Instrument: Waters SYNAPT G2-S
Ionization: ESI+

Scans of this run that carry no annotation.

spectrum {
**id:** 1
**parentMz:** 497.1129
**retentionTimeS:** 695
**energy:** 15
136.062=100 164.930=31 177.033=7 181.009=9 184.095=7 202.991=96
231.043=7 261.127=8 436.980=51 437.150=19
}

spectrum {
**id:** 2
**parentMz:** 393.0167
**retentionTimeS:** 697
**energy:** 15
124.937=29 142.948=79 159.028=25 181.010=100 182.013=4 196.959=6
238.970=6 256.979=55 291.072=5 393.018=14
}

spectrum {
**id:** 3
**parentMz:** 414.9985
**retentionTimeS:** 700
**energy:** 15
128.955=3 142.949=4 164.930=45 181.009=100 202.987=3 239.147=4
313.051=32 314.060=6 326.968=4 415.001=21
}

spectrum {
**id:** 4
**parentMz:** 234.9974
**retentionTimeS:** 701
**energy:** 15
122.059=100 136.076=70 137.029=80 164.927=65 164.933=63 165.138=67
176.070=93 193.133=100 205.087=67 216.030=68
}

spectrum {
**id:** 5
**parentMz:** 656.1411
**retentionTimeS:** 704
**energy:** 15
136.064=26 177.031=13 211.996=100 231.044=36 467.130=74 467.140=69
468.128=12 468.139=19 656.134=45 656.149=45
}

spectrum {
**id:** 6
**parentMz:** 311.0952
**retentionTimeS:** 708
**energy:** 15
107.062=71 120.083=24 153.111=26 164.930=100 178.999=23 186.910=24
186.914=26 209.065=29 226.107=26 269.152=25
}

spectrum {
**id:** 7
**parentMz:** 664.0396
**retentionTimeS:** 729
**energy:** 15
136.062=16 147.092=26 200.933=21 296.953=14 312.049=15 314.963=100
330.059=19 334.031=26 437.148=17 450.017=69
}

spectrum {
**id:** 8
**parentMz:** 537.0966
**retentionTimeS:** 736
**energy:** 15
130.050=5 136.062=100 142.087=5 177.033=8 231.043=6 261.126=8
293.099=10 428.035=7 437.151=20 508.000=6
}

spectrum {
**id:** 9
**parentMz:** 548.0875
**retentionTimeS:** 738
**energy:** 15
136.062=100 293.098=15 296.953=9 312.049=19 315.081=9 330.059=18
334.030=26 428.035=10 437.151=25 459.133=10
}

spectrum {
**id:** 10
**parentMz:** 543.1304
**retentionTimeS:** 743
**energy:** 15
129.104=4 136.061=4 145.065=2 197.095=2 298.117=2 344.128=2
452.123=2 465.330=2 477.885=2 543.131=100
}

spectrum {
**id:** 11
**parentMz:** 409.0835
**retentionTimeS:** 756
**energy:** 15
109.077=4 113.017=4 139.032=12 153.066=6 159.023=4 185.038=53
186.041=4 199.071=6 231.043=100 232.046=10
}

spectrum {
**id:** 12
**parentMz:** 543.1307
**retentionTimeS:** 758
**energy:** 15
542.147=1 543.130=100
}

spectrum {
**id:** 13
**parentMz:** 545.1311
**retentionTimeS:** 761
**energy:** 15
174.006=1 186.122=1 382.126=1 411.694=1 421.495=1 509.081=1
513.925=1 526.142=1 543.143=1 545.131=100
}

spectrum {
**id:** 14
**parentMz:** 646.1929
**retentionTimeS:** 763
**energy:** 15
142.027=100 143.029=2 365.108=2 527.151=7 527.165=5
}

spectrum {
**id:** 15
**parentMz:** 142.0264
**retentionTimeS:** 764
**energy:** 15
125.315=100
}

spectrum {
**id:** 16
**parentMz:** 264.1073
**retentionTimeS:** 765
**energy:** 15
117.071=96 134.056=71 134.076=91 150.056=78 152.038=78 162.054=87
166.049=82 174.073=100 180.137=76 206.157=100
}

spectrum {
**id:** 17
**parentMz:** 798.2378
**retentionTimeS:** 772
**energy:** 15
110.072=63 120.081=82 129.103=87 209.091=46 706.109=42 725.370=43
763.896=61 765.926=100 769.961=48 783.844=44
}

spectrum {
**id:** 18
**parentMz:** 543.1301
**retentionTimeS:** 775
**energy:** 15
101.886=6 102.084=9 106.050=8 108.032=6 121.879=8 143.888=11
157.997=6 194.837=6 251.723=6 543.128=100
}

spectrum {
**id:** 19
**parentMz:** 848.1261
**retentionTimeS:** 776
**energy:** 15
129.104=100 136.076=67 734.990=59 735.286=48 786.405=57 825.397=48
830.135=52 837.008=82 838.272=59 846.467=50
}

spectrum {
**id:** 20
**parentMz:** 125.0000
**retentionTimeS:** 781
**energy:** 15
124.998=100 125.040=54
}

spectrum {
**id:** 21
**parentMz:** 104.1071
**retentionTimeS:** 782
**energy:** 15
104.106=100 104.111=33
}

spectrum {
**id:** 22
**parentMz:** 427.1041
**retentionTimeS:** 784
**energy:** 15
136.061=41 158.949=13 166.955=7 184.964=16 184.969=22 202.978=5
244.040=100 245.044=9 305.995=6 350.020=13
}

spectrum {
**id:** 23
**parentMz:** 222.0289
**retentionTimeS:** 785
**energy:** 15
112.093=34 122.070=59 132.101=44 133.072=34 150.090=45 152.107=100
166.077=44 203.119=47 208.063=44 208.150=30
}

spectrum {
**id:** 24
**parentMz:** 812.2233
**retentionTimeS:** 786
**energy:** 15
120.081=100 136.062=52 184.073=83 225.098=67 612.582=52 667.064=48
748.341=50 775.521=67 806.379=58 806.713=55
}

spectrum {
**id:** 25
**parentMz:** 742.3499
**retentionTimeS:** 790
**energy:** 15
110.071=100 129.102=88 136.062=65 136.074=49 184.076=70 226.118=48
231.042=46 727.374=43 737.020=63 742.356=69
}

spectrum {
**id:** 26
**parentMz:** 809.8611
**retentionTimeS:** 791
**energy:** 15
110.071=28 120.082=44 136.063=100 137.065=21 226.118=19 428.033=76
636.327=19 724.597=20 727.319=18 777.737=18
}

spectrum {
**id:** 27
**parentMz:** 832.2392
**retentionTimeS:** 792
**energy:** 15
221.085=60 254.248=21 266.998=32 281.045=20 281.052=56 341.014=28
355.068=100 356.071=31 748.704=19 784.833=23
}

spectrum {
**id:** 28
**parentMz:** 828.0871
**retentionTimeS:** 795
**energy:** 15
129.101=75 130.050=75 181.098=70 645.049=63 744.595=100 770.178=77
779.939=91 799.176=96 823.295=80 825.095=62
}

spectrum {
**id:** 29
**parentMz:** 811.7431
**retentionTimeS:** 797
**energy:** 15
110.071=5 120.080=8 129.065=6 129.103=5 136.063=6 767.409=5
774.073=6 774.396=6 794.131=8 811.744=100
}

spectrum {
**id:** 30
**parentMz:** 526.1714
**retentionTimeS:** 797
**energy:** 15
143.031=4 305.084=100 306.087=9 347.099=3 365.103=8 406.130=13
467.132=8 467.145=3 526.169=29 526.179=15
}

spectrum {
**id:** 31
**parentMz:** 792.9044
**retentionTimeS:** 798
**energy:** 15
110.071=52 120.081=100 129.104=71 130.050=50 727.039=56 785.205=43
789.988=76 791.010=43 791.375=44 791.393=44
}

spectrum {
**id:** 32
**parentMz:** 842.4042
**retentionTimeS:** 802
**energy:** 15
120.080=68 129.068=42 129.103=100 615.941=52 677.329=43 685.936=43
800.414=56 802.382=51 808.100=43 828.442=75
}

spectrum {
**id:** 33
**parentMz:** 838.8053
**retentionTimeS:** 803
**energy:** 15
110.072=100 634.840=52 665.363=53 684.853=54 722.702=62 782.565=56
792.901=67 814.812=77 815.726=52 821.017=69
}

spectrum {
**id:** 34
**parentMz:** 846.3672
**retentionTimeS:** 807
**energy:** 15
110.072=48 120.081=45 129.103=75 723.773=100 734.955=51 808.408=74
813.882=67 838.342=60 838.749=60 843.932=52
}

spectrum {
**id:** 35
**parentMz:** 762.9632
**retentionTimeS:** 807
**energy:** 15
110.071=93 129.102=100 155.082=42 266.149=30 462.540=48 512.272=31
646.724=43 723.606=29 740.383=45 755.332=29
}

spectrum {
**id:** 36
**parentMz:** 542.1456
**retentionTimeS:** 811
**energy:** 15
136.064=22 159.094=15 199.068=18 321.056=22 323.146=15 434.690=23
483.297=28 486.909=18 542.140=97 542.150=100
}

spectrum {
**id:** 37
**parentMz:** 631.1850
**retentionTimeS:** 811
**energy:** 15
130.047=21 130.051=35 177.033=89 231.045=100 235.021=31 257.078=23
355.072=61 421.079=46 484.117=23 550.125=36
}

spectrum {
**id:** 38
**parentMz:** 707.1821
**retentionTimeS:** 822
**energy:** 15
100.049=3 110.072=7 110.860=3 126.055=6 129.102=4 150.017=4
180.157=5 186.867=3 222.259=3 707.186=100
}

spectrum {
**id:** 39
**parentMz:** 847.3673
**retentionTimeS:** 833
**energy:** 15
110.071=100 129.101=50 784.145=61 814.703=63 823.841=56 835.515=49
840.602=92 843.316=57 844.453=51 845.787=74
}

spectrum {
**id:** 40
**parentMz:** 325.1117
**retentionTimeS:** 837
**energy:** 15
127.035=54 135.048=30 137.112=100 144.064=53 162.078=34 186.091=35
186.226=46 192.135=31 197.105=35 233.141=39
}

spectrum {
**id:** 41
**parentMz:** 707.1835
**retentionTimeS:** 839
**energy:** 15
102.017=1 103.046=1 106.861=1 110.072=1 116.105=1 129.101=1
180.106=1 705.182=1 707.184=100
}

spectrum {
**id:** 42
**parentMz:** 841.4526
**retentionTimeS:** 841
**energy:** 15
110.071=100 129.102=80 155.084=32 803.626=33 805.272=28 817.519=51
825.938=30 827.126=33 831.418=33 832.884=33
}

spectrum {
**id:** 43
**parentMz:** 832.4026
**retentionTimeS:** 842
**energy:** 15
110.073=35 129.102=58 221.085=60 281.049=60 355.070=53 720.824=40
721.599=49 793.377=34 829.657=32 832.402=100
}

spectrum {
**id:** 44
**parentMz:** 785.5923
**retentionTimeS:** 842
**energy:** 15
129.102=100 143.120=36 596.744=47 629.794=35 639.266=37 678.580=35
761.391=36 776.689=61 779.650=43 783.573=42
}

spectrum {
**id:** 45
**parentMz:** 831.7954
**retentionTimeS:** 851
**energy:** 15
110.072=43 129.101=38 221.081=61 221.087=35 267.001=26 281.048=42
281.055=39 341.017=54 355.068=100 356.065=26
}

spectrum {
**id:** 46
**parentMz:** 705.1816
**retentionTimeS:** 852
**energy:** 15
117.874=1 705.182=100
}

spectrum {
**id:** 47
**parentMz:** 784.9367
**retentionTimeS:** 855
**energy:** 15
110.072=100 120.080=57 129.102=57 130.051=29 184.074=37 231.982=29
610.292=28 731.028=40 739.372=35 746.570=31
}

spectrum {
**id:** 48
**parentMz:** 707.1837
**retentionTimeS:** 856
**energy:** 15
110.071=4 123.971=8 124.088=6 129.102=5 130.050=5 170.986=5
218.079=5 333.082=6 698.962=6 707.184=100
}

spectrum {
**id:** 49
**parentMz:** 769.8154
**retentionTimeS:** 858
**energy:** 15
110.072=84 115.086=49 120.083=54 129.104=100 719.891=38 723.766=38
748.716=38 752.695=40 764.644=43 767.497=85
}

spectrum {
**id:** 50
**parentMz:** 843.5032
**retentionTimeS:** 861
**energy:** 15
110.071=100 129.102=89 636.915=60 751.606=63 777.328=88 789.378=61
795.811=94 799.555=68 835.780=66 841.517=55
}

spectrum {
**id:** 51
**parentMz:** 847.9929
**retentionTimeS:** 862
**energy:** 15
110.072=100 120.083=40 129.099=38 129.104=39 136.076=78 169.134=45
796.737=64 806.540=43 825.104=45 845.749=49
}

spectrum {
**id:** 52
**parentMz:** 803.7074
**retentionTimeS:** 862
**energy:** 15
110.071=100 120.080=76 129.103=85 136.077=44 155.082=48 656.345=44
743.508=42 791.275=44 794.753=55 800.690=43
}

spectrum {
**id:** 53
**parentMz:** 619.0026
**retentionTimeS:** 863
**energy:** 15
102.054=25 129.101=50 167.081=25 189.082=25 226.121=27 547.835=36
557.009=27 583.307=25 593.924=44 618.995=100
}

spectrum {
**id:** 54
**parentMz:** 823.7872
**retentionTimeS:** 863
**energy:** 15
110.071=100 129.102=80 136.076=52 141.102=57 765.201=49 775.957=74
776.098=51 777.413=51 805.426=69 814.605=50
}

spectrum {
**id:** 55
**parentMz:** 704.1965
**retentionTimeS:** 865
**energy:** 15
371.929=3 483.098=8 483.110=38 484.112=7 485.106=5 584.155=13
585.157=4 673.809=6 696.266=5 704.198=100
}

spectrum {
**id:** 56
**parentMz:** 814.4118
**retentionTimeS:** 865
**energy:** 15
110.071=67 120.080=67 129.104=100 747.991=58 751.209=45 772.782=68
787.615=46 797.690=78 800.906=47 812.204=59
}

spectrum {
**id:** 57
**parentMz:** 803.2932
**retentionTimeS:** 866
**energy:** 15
110.071=87 129.103=55 136.075=82 634.807=56 638.310=68 663.572=51
775.500=100 783.383=47 783.881=63 801.791=68
}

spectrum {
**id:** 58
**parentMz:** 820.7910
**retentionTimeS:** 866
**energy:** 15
110.071=98 120.081=81 129.101=83 136.074=100 185.093=68 791.594=99
801.097=70 802.412=70 816.552=51 818.881=95
}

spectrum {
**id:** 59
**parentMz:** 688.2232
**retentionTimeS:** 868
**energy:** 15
305.085=10 347.094=12 407.114=8 467.135=100 468.138=21 469.142=3
509.149=3 527.158=5 568.181=13 688.222=51
}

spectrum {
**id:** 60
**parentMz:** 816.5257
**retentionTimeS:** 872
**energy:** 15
101.070=36 110.072=63 120.083=40 129.102=100 240.136=34 765.100=33
799.382=36 803.031=61 804.208=59 810.643=38
}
